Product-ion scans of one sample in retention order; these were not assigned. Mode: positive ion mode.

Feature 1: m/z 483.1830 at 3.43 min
#Peak m/z;relative abundance
88.0516;20.7
106.0645;15.6
135.0464;17.6
152.9517;16.3
265.1345;16.1
271.1203;16.8
280.0463;15.8
283.1953;17.6
481.2620;18.1
483.1780;100.0

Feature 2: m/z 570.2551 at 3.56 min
#Peak m/z;relative abundance
66.0821;11.8
137.0587;11.6
176.9835;12.4
181.0506;11.6
181.0767;11.2
195.1005;11.8
219.1019;100.0
220.1076;19.6
265.1051;11.8
270.0116;12.2

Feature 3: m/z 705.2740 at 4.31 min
#Peak m/z;relative abundance
97.0366;9.7
135.0857;8.7
160.1214;8.6
163.0804;14.5
181.0496;100.0
199.0577;10.5
328.1613;9.6
343.1013;17.3
345.1065;10.5
462.7793;13.2

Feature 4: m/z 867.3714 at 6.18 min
#Peak m/z;relative abundance
257.0978;4.2
315.2302;4.2
400.1336;4.6
416.2189;4.9
437.1918;11.2
453.1659;100.0
454.1691;35.7
455.1694;13.0
456.1628;7.4
553.2695;4.1

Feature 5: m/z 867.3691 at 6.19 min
#Peak m/z;relative abundance
224.0261;2.8
249.1188;3.4
427.2547;2.8
431.2331;2.8
437.1902;8.8
438.1888;6.0
453.1675;100.0
453.4182;3.0
454.1695;27.5
455.1682;19.8

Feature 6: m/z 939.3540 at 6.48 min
#Peak m/z;relative abundance
257.1168;16.1
268.1008;17.0
311.1253;20.0
313.7599;15.6
337.1046;100.0
338.1047;30.9
485.3565;15.8
622.2084;18.1
625.2361;19.8
625.2939;18.1

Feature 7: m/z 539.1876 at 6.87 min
#Peak m/z;relative abundance
89.0579;9.1
98.9847;9.5
107.9706;9.2
189.1330;9.5
247.2058;14.4
269.0522;10.7
302.1826;10.4
347.1148;12.9
417.1491;15.5
539.1871;100.0

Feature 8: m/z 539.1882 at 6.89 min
#Peak m/z;relative abundance
119.0845;8.2
135.1224;7.7
164.9343;10.8
171.0652;7.2
279.1734;12.0
389.0969;6.4
402.2756;6.9
441.3561;6.4
527.2811;6.1
539.1869;100.0

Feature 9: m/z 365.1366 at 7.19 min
#Peak m/z;relative abundance
107.0431;9.3
147.1397;9.4
150.1375;10.6
163.0751;9.4
166.0843;9.9
179.0123;14.2
207.1394;9.9
243.0959;9.4
251.0807;11.3
365.1358;100.0

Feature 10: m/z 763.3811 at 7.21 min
#Peak m/z;relative abundance
95.0902;14.1
151.1133;16.6
244.9948;14.8
291.2159;13.7
364.9762;13.9
365.1366;60.1
366.1415;13.7
421.2323;100.0
422.2341;47.4
483.3707;20.0

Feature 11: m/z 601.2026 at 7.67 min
#Peak m/z;relative abundance
95.0902;23.4
195.1803;29.2
233.0757;52.8
283.2584;38.3
301.1415;38.5
307.2277;21.9
321.2411;42.4
324.2655;28.2
381.0891;57.6
601.2037;100.0

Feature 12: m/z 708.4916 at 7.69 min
#Peak m/z;relative abundance
90.0662;12.5
95.0882;11.3
139.1142;10.6
142.9444;11.0
159.0839;11.8
326.3052;12.8
371.1731;11.0
383.2607;11.3
385.1723;15.9
708.4999;100.0

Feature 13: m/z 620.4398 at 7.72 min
#Peak m/z;relative abundance
105.0371;18.6
173.0598;18.1
253.0719;20.2
321.2386;53.8
323.2526;40.3
335.1800;16.8
345.2378;29.8
365.2721;20.7
604.7327;18.9
620.4371;100.0

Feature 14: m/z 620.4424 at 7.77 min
#Peak m/z;relative abundance
315.2023;9.8
321.2380;100.0
322.2038;9.4
322.2502;17.7
323.2471;10.8
333.2317;12.4
508.2581;10.3
511.2562;9.5
618.9340;10.4
620.4438;78.3

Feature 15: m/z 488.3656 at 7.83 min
#Peak m/z;relative abundance
111.0494;20.9
192.1331;17.5
196.9852;15.8
202.1748;20.1
229.1314;19.2
232.2139;18.4
269.2713;20.1
371.1588;18.9
444.2853;17.0
488.3621;100.0

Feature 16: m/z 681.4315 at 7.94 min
#Peak m/z;relative abundance
157.1020;8.4
217.1271;10.0
244.8952;10.7
311.2581;8.6
366.9420;9.3
445.2347;16.0
493.3338;13.6
667.7298;11.9
679.4078;9.8
681.4330;100.0

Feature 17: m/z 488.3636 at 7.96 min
#Peak m/z;relative abundance
164.9539;32.4
246.0788;26.0
264.8948;24.7
286.9338;35.2
313.1759;30.6
370.2433;28.3
373.1443;28.8
414.1878;32.4
467.8556;31.5
488.3611;100.0

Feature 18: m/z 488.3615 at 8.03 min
#Peak m/z;relative abundance
113.0649;23.2
131.0520;25.0
159.0638;24.3
171.0130;22.4
202.0921;23.2
237.1247;24.3
323.1064;25.0
323.1992;28.3
434.3801;21.4
488.3635;100.0

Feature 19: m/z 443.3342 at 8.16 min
#Peak m/z;relative abundance
162.0639;12.1
181.0795;11.9
204.8911;13.6
231.2118;15.2
233.1260;11.9
255.1096;12.5
264.1965;11.9
284.1627;17.7
345.2299;12.8
443.3291;100.0

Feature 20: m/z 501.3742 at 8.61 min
#Peak m/z;relative abundance
96.9210;10.4
108.0926;10.1
131.0864;13.9
134.1031;10.4
135.0140;10.6
335.1114;10.4
343.2163;10.4
343.2495;11.6
395.0722;11.6
501.3767;100.0

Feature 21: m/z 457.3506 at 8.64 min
#Peak m/z;relative abundance
86.0965;14.7
119.0845;14.3
135.1132;13.2
145.1020;14.5
161.0078;14.9
220.2105;16.3
278.2027;13.0
281.1714;14.9
343.2197;16.3
457.3468;100.0

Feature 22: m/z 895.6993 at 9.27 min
#Peak m/z;relative abundance
363.2847;5.5
381.2895;13.6
385.1846;5.6
398.0292;5.4
537.3944;100.0
538.3975;57.1
539.3941;10.8
540.4031;7.5
540.8515;5.9
704.7935;5.7

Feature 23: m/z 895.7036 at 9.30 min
#Peak m/z;relative abundance
98.0713;7.3
185.1333;6.6
244.0721;8.1
276.2572;7.4
280.8188;6.7
385.2481;8.3
399.2242;7.0
537.3969;100.0
538.3962;23.3
539.3907;13.0

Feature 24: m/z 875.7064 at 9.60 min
#Peak m/z;relative abundance
219.0289;8.7
347.2561;11.9
357.1642;8.7
361.2716;9.7
361.3024;18.5
363.2425;11.9
364.2125;9.6
537.3922;100.0
538.3970;44.0
539.3911;13.0

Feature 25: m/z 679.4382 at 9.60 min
#Peak m/z;relative abundance
107.0964;10.4
133.0850;9.7
165.1093;10.0
186.1265;9.7
241.1082;10.1
507.3874;10.7
537.3937;100.0
538.3886;32.8
677.4772;11.0
679.4337;10.7

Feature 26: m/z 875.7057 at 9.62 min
#Peak m/z;relative abundance
246.1004;12.8
359.2212;15.9
361.2329;14.5
361.2780;11.1
361.3034;23.4
363.2541;15.8
364.9226;11.0
463.2103;17.1
537.3936;100.0
538.3943;41.5

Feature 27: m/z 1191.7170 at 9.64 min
#Peak m/z;relative abundance
162.9076;9.1
277.1163;9.6
535.4511;10.7
537.3945;100.0
537.4861;10.9
538.3989;45.6
539.3905;9.7
540.4442;11.1
612.0239;9.1
629.3269;10.4

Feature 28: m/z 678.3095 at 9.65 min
#Peak m/z;relative abundance
177.0681;8.6
177.1131;8.0
307.0918;8.9
395.2299;9.0
425.1335;8.5
537.3925;100.0
538.1130;11.4
538.3981;30.6
539.3969;15.2
541.3874;13.2

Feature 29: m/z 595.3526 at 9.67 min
#Peak m/z;relative abundance
87.0527;20.1
166.0868;13.5
188.0983;15.4
262.1198;13.1
537.3951;100.0
538.3985;40.2
539.3785;16.0
579.5503;12.9
593.2761;15.6
593.4368;17.6

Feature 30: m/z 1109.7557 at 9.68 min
#Peak m/z;relative abundance
264.0898;11.6
313.2040;11.3
455.1601;18.3
515.4283;13.0
537.3934;100.0
538.3980;55.8
539.3949;23.4
593.4407;12.1
595.3529;41.7
597.3546;15.3

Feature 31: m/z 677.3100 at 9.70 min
#Peak m/z;relative abundance
118.0865;11.2
162.9937;11.9
209.0948;11.0
220.8656;10.9
289.1432;12.0
293.1714;10.9
537.3943;100.0
538.3950;40.9
539.3910;19.0
540.4205;10.5

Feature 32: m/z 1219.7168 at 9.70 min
#Peak m/z;relative abundance
210.0877;7.2
417.1458;7.3
537.3917;100.0
538.2877;6.8
538.3947;37.1
539.3911;9.4
540.4004;11.1
565.2889;7.9
703.4032;7.9
775.8628;8.0

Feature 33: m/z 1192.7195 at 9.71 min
#Peak m/z;relative abundance
244.1179;7.3
431.1174;7.6
471.9615;10.0
537.3935;100.0
537.4472;10.4
538.3931;35.6
539.3968;16.1
540.4048;12.1
602.5250;8.6
680.3782;9.4

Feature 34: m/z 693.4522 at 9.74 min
#Peak m/z;relative abundance
128.0746;12.1
153.0548;13.1
157.0846;12.7
208.9428;11.9
212.0401;14.6
252.1875;12.9
373.2289;11.9
505.4103;12.3
537.3940;25.3
693.4552;100.0

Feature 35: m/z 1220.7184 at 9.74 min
#Peak m/z;relative abundance
249.1473;10.2
405.2674;14.5
444.0999;10.2
537.3950;100.0
538.3330;11.4
538.4009;43.8
539.4044;26.6
540.4137;12.3
575.0818;11.2
705.5635;13.7

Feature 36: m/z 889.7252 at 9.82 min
#Peak m/z;relative abundance
235.9579;8.9
249.1952;8.4
371.2482;11.4
375.2793;24.5
375.3197;35.8
376.3357;13.6
377.2679;17.7
537.3936;100.0
538.3970;47.0
539.4003;12.3

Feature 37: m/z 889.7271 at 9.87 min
#Peak m/z;relative abundance
360.1624;12.5
371.2104;12.6
373.3000;13.4
374.3173;17.0
375.3261;50.9
377.2086;15.0
377.2643;18.1
537.3961;100.0
538.4036;66.7
539.3955;18.1

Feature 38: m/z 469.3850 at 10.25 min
#Peak m/z;relative abundance
116.0544;8.9
131.1184;6.9
142.9505;6.6
184.8883;6.6
216.1094;7.1
315.1036;6.7
406.3293;6.9
421.2618;7.4
467.2633;7.9
469.3888;100.0

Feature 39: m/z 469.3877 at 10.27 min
#Peak m/z;relative abundance
95.0857;13.3
125.0916;13.8
145.0211;16.6
154.1319;17.5
248.2797;15.5
254.2508;38.3
262.9452;13.6
270.2590;15.3
427.4867;15.3
469.3836;100.0

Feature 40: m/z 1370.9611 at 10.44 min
#Peak m/z;relative abundance
607.3918;4.3
618.0301;2.9
663.4550;12.4
664.4553;10.4
665.4666;5.1
687.4562;3.4
708.5120;100.0
708.6450;3.9
709.5163;67.5
710.5173;24.2

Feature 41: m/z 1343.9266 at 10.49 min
#Peak m/z;relative abundance
365.4287;4.1
663.4511;86.4
664.4584;24.9
664.5786;4.0
665.4601;18.8
685.4353;100.0
686.4373;29.0
686.4987;5.1
687.4622;4.7
703.4356;4.3

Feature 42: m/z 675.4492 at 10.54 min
#Peak m/z;relative abundance
157.1306;14.9
206.1353;28.1
337.1086;15.1
385.1880;15.6
551.3214;21.1
607.3859;45.1
663.4553;100.0
672.5940;15.1
673.4538;28.3
675.4572;21.1

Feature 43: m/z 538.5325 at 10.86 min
#Peak m/z;relative abundance
232.9137;18.1
281.2961;84.0
281.3484;17.7
282.2809;60.4
283.2875;22.8
299.3057;100.0
357.0976;16.0
362.2851;16.5
371.1689;21.6
419.3540;17.9

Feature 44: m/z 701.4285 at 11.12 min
#Peak m/z;relative abundance
148.9919;11.4
197.1245;10.8
261.1715;12.5
350.2752;11.0
371.1737;10.6
371.2312;11.4
439.1503;12.3
508.9439;11.0
549.1211;14.3
701.4247;100.0

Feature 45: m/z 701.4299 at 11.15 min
#Peak m/z;relative abundance
107.0637;17.8
177.1660;15.9
191.9344;16.8
271.1070;24.1
273.1794;15.9
383.2181;16.6
444.3849;19.0
665.4512;15.9
698.9548;18.8
701.4268;100.0

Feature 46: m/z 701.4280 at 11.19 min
#Peak m/z;relative abundance
103.0463;17.9
129.0146;16.9
184.9737;19.1
224.0683;15.3
233.0323;15.3
339.0020;16.9
543.6154;16.9
587.5369;18.6
699.4057;16.7
701.4221;100.0

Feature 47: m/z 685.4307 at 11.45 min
#Peak m/z;relative abundance
89.0595;12.2
301.1388;11.3
343.2186;12.0
369.1909;11.8
405.1659;15.0
460.2191;12.7
500.4256;11.5
643.4355;11.5
683.4333;11.5
685.4310;100.0

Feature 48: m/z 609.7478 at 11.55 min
#Peak m/z;relative abundance
140.9594;23.9
186.1291;40.8
228.8135;26.8
277.1447;30.1
282.3168;100.0
520.5842;41.8
521.5890;27.1
538.5870;33.0
606.8948;24.8
607.4985;36.9

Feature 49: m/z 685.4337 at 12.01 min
#Peak m/z;relative abundance
99.0855;9.4
196.8610;8.6
221.0047;8.7
264.2156;9.6
306.3675;8.8
315.0323;14.6
346.8862;8.7
359.1699;10.4
542.5441;8.8
685.4328;100.0

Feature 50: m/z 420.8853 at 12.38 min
#Peak m/z;relative abundance
140.0836;43.4
158.9655;71.1
202.8608;44.7
293.1411;50.7
321.1429;68.4
321.2269;50.0
375.2383;46.1
385.2386;48.0
419.2706;52.0
419.3021;100.0

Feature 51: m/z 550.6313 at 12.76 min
#Peak m/z;relative abundance
90.9822;8.8
140.0806;6.7
219.0780;6.6
221.0744;7.8
245.1148;10.3
298.3498;7.0
299.3509;6.5
414.3081;6.9
548.3375;6.8
550.6333;100.0

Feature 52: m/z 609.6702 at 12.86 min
#Peak m/z;relative abundance
149.1351;14.9
268.3022;18.2
282.3148;100.0
283.3188;34.9
325.3714;15.4
454.4944;16.5
457.6981;15.4
520.5746;46.8
538.5968;16.0
565.5652;14.7

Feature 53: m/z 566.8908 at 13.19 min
#Peak m/z;relative abundance
90.9794;23.6
158.9661;33.0
203.0522;12.6
222.1076;9.9
226.9520;100.0
253.0826;10.1
276.0926;12.4
281.2893;10.3
296.9302;11.0
315.1926;10.5

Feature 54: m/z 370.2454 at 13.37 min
#Peak m/z;relative abundance
97.9708;10.5
124.0877;100.0
148.0918;10.5
165.1122;21.2
230.1444;9.9
250.9862;10.0
256.9321;11.0
268.2638;26.3
272.1455;12.4
301.0951;9.9

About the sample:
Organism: Mus musculus
Instrument: maXis
Sample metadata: extract: ethanol-water (9:1); health: healthy; sex: female; method: extraction ethanol-water (9:1); C18 positive ESI; genotype: specific pathogen free
Title: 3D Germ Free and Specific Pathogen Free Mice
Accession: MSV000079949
